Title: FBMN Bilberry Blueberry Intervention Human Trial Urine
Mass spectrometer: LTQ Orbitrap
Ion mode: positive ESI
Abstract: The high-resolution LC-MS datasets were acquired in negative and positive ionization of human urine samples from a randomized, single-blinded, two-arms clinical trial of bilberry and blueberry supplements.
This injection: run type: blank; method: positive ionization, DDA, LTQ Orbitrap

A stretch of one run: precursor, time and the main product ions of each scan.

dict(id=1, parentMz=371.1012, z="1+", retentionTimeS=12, peaks=[(355.070, 999), (343.692, 139), (307.686, 91), (263.139, 89), (207.914, 127), (200.971, 117), (191.772, 142), (189.191, 107), (189.114, 87), (189.050, 101), (188.996, 82), (188.941, 98), (188.928, 108), (143.037, 120)])

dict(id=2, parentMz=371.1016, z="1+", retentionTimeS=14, peaks=[(355.070, 999), (343.682, 92), (341.400, 279), (263.131, 95), (200.971, 101), (200.051, 76), (191.774, 97), (189.096, 88), (189.040, 89), (189.013, 84), (188.983, 100), (188.964, 71), (188.940, 98), (143.037, 114)])

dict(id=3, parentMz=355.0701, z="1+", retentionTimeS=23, peaks=[(343.673, 143), (341.401, 446), (285.010, 999), (283.685, 287), (268.978, 119), (266.999, 352), (263.125, 153), (207.902, 110), (200.970, 175), (189.173, 123), (189.152, 143), (189.062, 129), (188.988, 174), (143.032, 162)])

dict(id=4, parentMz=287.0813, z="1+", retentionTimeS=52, peaks=[(263.136, 56), (200.971, 84), (191.777, 59), (189.220, 61), (189.062, 80), (177.067, 999), (143.041, 64), (68.101, 69), (68.097, 133), (68.082, 64), (68.077, 94), (68.068, 78), (68.062, 65), (68.059, 86)])

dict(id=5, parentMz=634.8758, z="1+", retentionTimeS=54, peaks=[(572.148, 123), (566.889, 436), (498.901, 999), (480.800, 123), (467.812, 241), (430.913, 621), (362.926, 368), (343.696, 101), (341.392, 351), (226.953, 103), (200.970, 115), (189.182, 105), (189.088, 138), (189.012, 114)])

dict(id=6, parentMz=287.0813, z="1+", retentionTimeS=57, peaks=[(200.972, 64), (200.048, 57), (189.174, 58), (189.022, 56), (177.068, 999), (143.029, 89), (68.093, 66), (68.080, 109), (68.076, 74), (68.066, 87), (68.056, 97), (68.049, 70), (68.038, 84), (68.034, 56)])

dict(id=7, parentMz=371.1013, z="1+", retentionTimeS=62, peaks=[(355.070, 999), (343.684, 110), (341.415, 311), (307.707, 84), (263.136, 117), (207.909, 93), (200.972, 136), (200.050, 83), (191.783, 87), (189.195, 143), (189.170, 78), (189.097, 97), (189.047, 89), (143.046, 93)])

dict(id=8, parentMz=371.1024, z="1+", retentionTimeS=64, peaks=[(355.070, 999), (343.684, 110), (341.391, 392), (307.709, 102), (283.685, 284), (263.131, 117), (200.971, 154), (191.787, 133), (189.209, 132), (189.178, 108), (189.150, 149), (189.113, 118), (189.078, 114), (143.048, 163)])

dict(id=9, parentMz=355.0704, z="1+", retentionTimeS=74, peaks=[(343.687, 141), (341.357, 433), (285.010, 999), (268.979, 124), (266.999, 423), (263.138, 128), (207.912, 99), (200.972, 148), (191.770, 147), (189.180, 116), (189.165, 98), (189.157, 104), (189.102, 104), (143.035, 135)])

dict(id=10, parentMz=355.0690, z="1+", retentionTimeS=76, peaks=[(343.682, 115), (341.358, 335), (285.010, 999), (268.979, 104), (266.999, 385), (263.134, 131), (200.970, 125), (200.049, 112), (191.768, 127), (189.227, 92), (189.144, 155), (189.118, 108), (143.033, 118), (88.911, 110)])

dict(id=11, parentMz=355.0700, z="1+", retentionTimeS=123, peaks=[(343.691, 99), (341.389, 415), (307.704, 105), (285.009, 999), (268.978, 122), (266.999, 331), (263.138, 138), (200.972, 168), (200.047, 99), (191.782, 158), (189.168, 131), (189.092, 115), (188.977, 172), (143.044, 122)])

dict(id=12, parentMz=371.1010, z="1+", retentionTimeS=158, peaks=[(355.070, 999), (343.703, 83), (341.392, 253), (263.149, 59), (207.919, 62), (200.976, 97), (189.195, 73), (189.158, 55), (189.140, 56), (189.120, 72), (189.057, 97), (189.006, 58), (188.988, 63), (188.976, 86)])
